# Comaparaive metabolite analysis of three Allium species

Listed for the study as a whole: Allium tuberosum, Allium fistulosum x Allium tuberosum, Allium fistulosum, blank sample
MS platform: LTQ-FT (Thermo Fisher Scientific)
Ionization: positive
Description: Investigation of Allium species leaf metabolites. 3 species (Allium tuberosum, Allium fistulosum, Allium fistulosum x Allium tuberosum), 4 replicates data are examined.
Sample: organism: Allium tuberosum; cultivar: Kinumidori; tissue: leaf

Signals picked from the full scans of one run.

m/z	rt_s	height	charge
1132.706	2707	1.3e4	-
810.880	2709	2.5e4	-
343.267	2709	1.6e4	-
1126.696	2709	1.4e4	-
611.159	2709	1.2e4	-
371.102	2712	2.4e4	-
537.158	2712	1.9e4	-
758.556	2714	2.9e4	-
785.591	2714	1.8e4	-
1015.533	2714	1.3e4	-
488.447	2714	1.2e4	-
554.169	2716	2.1e4	-
818.415	2716	2.0e4	-
591.509	2717	2.6e4	-
790.250	2719	1.4e4	-
1125.653	2719	1.4e4	-
541.617	2719	1.3e4	-
553.263	2719	1.2e4	-
463.125	2721	5.0e4	-
915.565	2721	1.4e4	-
465.122	2723	1.3e4	-
594.158	2723	1.3e4	-
810.358	2723	1.3e4	-
485.768	2724	3.1e4	-
601.417	2724	2.4e4	-
618.431	2726	5.5e4	1
583.417	2726	4.7e4	1
377.046	2726	1.3e4	-
477.782	2728	2.2e4	-
599.412	2728	1.3e4	-
376.032	2730	5.2e4	-
669.175	2730	1.5e4	-
568.184	2730	1.3e4	-
942.069	2731	1.7e4	-
1015.534	2731	1.3e4	-
391.109	2733	8.4e4	-
915.587	2733	3.2e4	-
484.768	2735	2.0e4	-
1101.666	2735	1.9e4	-
198.185	2735	1.4e4	-
551.426	2737	2.2e4	-
537.160	2738	1.7e4	-
1269.226	2738	1.6e4	-
759.559	2738	1.3e4	-
381.036	2740	4.9e4	-
811.406	2740	4.0e4	-
810.939	2740	3.1e4	-
810.376	2740	2.3e4	-
944.072	2740	2.0e4	-
744.557	2740	1.6e4	-
593.507	2742	3.2e4	-
754.542	2742	2.7e4	-
628.185	2743	1.6e4	-
1123.720	2743	1.3e4	-
943.071	2745	3.4e4	-
380.027	2745	1.6e4	-
465.135	2745	1.4e4	-
944.572	2745	1.2e4	-
308.001	2747	4.6e4	-
934.642	2747	3.3e4	-
735.543	2747	1.4e4	-
1290.642	2747	1.3e4	-
592.514	2748	1.6e4	-
237.187	2748	1.3e4	-
1015.531	2750	1.3e4	-
942.570	2752	3.3e4	1
592.493	2752	3.3e4	-
932.611	2752	3.0e4	-
935.586	2752	2.3e4	-
315.094	2752	2.1e4	-
758.543	2752	1.3e4	-
381.036	2753	5.5e4	-
378.029	2753	5.2e4	-
480.159	2753	4.7e4	-
382.030	2753	3.2e4	-
591.520	2753	1.7e4	-
953.565	2753	1.7e4	-
1268.224	2757	4.9e4	1
932.591	2757	1.5e4	1
477.281	2759	6.8e4	-
485.266	2759	5.9e4	-
915.586	2759	3.4e4	-
915.567	2759	2.1e4	1
537.159	2760	2.2e4	-
786.606	2760	1.2e4	-
935.084	2762	3.1e4	-
632.527	2762	3.0e4	-
999.679	2762	2.1e4	-
845.817	2762	2.0e4	-
309.998	2763	3.9e4	-
753.538	2765	5.7e4	-
985.663	2767	3.3e4	-
391.114	2767	2.3e4	-
915.632	2767	2.0e4	-
1159.757	2767	1.7e4	-
481.158	2767	1.4e4	-
1293.641	2767	1.3e4	-
308.001	2769	3.9e4	-
540.940	2769	1.5e4	-
611.159	2769	1.5e4	-
